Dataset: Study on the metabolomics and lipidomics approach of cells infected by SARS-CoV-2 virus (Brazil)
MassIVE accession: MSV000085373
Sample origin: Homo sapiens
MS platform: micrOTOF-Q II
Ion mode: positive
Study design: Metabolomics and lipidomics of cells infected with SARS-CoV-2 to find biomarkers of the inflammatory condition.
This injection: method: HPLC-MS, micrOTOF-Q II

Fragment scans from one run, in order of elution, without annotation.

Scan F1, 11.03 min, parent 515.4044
No.	Product m/z	Relative
1	97.054	42.4
2	105.009	20.8
3	109.103	36.0
4	169.108	35.2
5	256.266	32.0
6	261.915	21.6
7	281.342	28.0
8	289.214	24.8
9	310.020	28.0
10	327.063	16.8
11	327.188	52.8
12	328.203	29.6
13	329.282	29.6
14	342.074	24.8
15	346.025	32.8
16	346.283	21.6
17	360.166	19.2
18	437.227	20.0
19	439.295	16.0
20	445.277	33.6
21	457.351	24.0
22	458.060	35.2
23	459.406	27.2
24	468.187	30.4
25	475.335	100.0
26	477.817	40.8
27	498.389	20.0
28	513.354	35.2

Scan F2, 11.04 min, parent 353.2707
No.	Product m/z	Relative
1	114.090	17.2
2	121.104	16.7
3	155.008	21.5
4	272.010	22.5
5	273.156	13.9
6	307.182	23.4
7	307.303	16.3
8	308.224	20.1
9	310.226	15.3
10	313.295	15.8
11	314.319	16.7
12	317.144	17.7
13	319.295	23.9
14	332.294	19.6
15	334.963	2.9
16	335.298	30.6
17	336.284	13.9
18	337.226	3.8
19	349.970	16.7
20	351.184	8.6
21	353.267	100.0

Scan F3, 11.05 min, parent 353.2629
No.	Product m/z	Relative
1	91.047	7.3
2	93.075	7.5
3	120.082	6.5
4	199.185	9.2
5	291.292	5.4
6	303.182	5.2
7	304.116	6.9
8	308.200	2.7
9	308.305	7.7
10	309.075	6.1
11	312.325	8.3
12	313.288	10.4
13	314.292	5.8
14	317.061	6.3
15	320.034	7.1
16	331.362	4.2
17	333.717	4.0
18	335.301	20.5
19	335.747	2.3
20	336.032	5.0
21	339.257	2.1
22	353.261	100.0

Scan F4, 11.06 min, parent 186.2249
No.	Product m/z	Relative
1	107.044	15.2
2	128.129	12.5
3	129.825	6.8
4	130.158	100.0
5	131.170	25.5
6	132.977	4.2

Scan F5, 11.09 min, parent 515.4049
No.	Product m/z	Relative
1	90.000	39.1
2	114.082	41.0
3	134.055	38.1
4	212.970	31.4
5	279.214	39.1
6	283.179	33.3
7	297.052	24.8
8	301.034	36.2
9	307.248	45.7
10	323.950	33.3
11	324.090	34.3
12	342.030	41.0
13	345.271	35.2
14	347.193	39.1
15	350.202	39.1
16	358.282	39.1
17	365.201	28.6
18	379.264	27.6
19	414.289	29.5
20	436.456	41.9
21	439.326	41.0
22	444.331	25.7
23	457.341	51.4
24	458.303	100.0
25	459.225	36.2
26	461.369	30.5
27	476.300	34.3
28	482.943	43.8

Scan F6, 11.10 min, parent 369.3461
No.	Product m/z	Relative
1	91.045	14.6
2	93.063	11.2
3	94.071	15.3
4	95.079	45.1
5	97.048	11.0
6	97.100	21.5
7	101.054	16.4
8	103.052	32.5
9	105.071	100.0
10	106.071	34.8
11	107.095	13.2
12	109.099	42.8
13	119.083	30.5
14	121.099	35.7
15	129.065	10.5
16	131.071	13.9
17	133.102	43.0
18	135.114	31.2
19	147.114	13.7
20	179.164	10.8
21	259.240	12.1
22	264.985	12.8
23	273.248	22.9
24	287.261	48.0
25	324.024	12.3
26	324.998	13.5
27	328.301	9.9
28	353.297	14.6

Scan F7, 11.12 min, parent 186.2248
No.	Product m/z	Relative
1	107.999	22.8
2	115.054	26.2
3	128.139	40.7
4	130.063	9.7
5	130.157	100.0
6	132.834	15.2
7	136.962	33.1

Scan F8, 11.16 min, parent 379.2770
No.	Product m/z	Relative
1	126.037	4.4
2	153.919	7.8
3	317.223	4.6
4	319.134	20.1
5	345.282	8.3
6	346.057	6.1
7	362.291	4.7
8	376.883	4.2
9	377.137	100.0
10	377.315	4.4

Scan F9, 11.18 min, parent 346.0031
No.	Product m/z	Relative
1	97.079	37.3
2	98.076	27.6
3	98.986	35.1
4	105.070	28.4
5	111.088	38.1
6	112.105	28.4
7	113.093	29.9
8	114.972	21.6
9	206.933	9.0
10	258.036	31.3
11	258.858	10.4
12	275.210	26.1
13	302.022	100.0
14	302.668	15.7
15	304.025	14.9
16	304.255	8.2
17	304.705	7.5
18	309.011	9.7
19	309.697	14.2
20	313.281	5.2
21	314.166	29.9
22	315.094	27.6
23	327.241	30.6
24	331.247	5.2

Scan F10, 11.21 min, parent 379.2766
No.	Product m/z	Relative
1	99.063	3.5
2	105.029	6.6
3	113.068	3.6
4	184.967	1.9
5	229.993	3.5
6	257.798	1.6
7	294.233	3.9
8	319.128	5.3
9	320.137	2.3
10	333.289	3.4
11	343.066	2.4
12	363.307	2.1
13	364.277	2.0
14	376.997	2.0
15	377.138	39.5
16	379.280	100.0

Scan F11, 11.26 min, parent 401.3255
No.	Product m/z	Relative
1	91.042	24.5
2	93.066	15.5
3	95.082	15.1
4	96.086	17.7
5	107.098	18.5
6	109.126	30.2
7	110.099	15.1
8	127.099	14.3
9	129.123	15.5
10	142.155	14.7
11	171.124	14.3
12	277.216	46.4
13	277.320	23.8
14	278.230	32.4
15	288.268	16.6
16	295.222	100.0
17	296.226	26.0
18	311.296	19.3
19	344.174	21.5
20	346.011	14.0
21	365.312	55.5
22	367.139	14.7
23	367.344	56.6
24	381.269	15.8
25	383.328	37.7
26	396.068	13.6
27	399.203	26.4
28	399.308	22.6

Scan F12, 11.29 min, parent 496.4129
No.	Product m/z	Relative
1	104.105	22.6
2	133.082	10.1
3	250.132	6.8
4	283.172	49.8
5	284.184	8.5
6	299.361	10.1
7	324.008	8.0
8	330.171	6.1
9	333.895	9.0
10	338.284	7.8
11	382.303	6.1
12	385.308	6.6
13	401.343	6.1
14	403.321	6.6
15	411.338	8.3
16	412.280	12.7
17	417.344	17.7
18	433.963	8.3
19	439.297	15.6
20	443.392	6.8
21	457.341	9.2
22	459.387	11.6
23	466.273	7.1
24	478.331	13.4
25	479.529	9.0
26	491.792	5.9
27	494.311	12.3
28	494.564	100.0
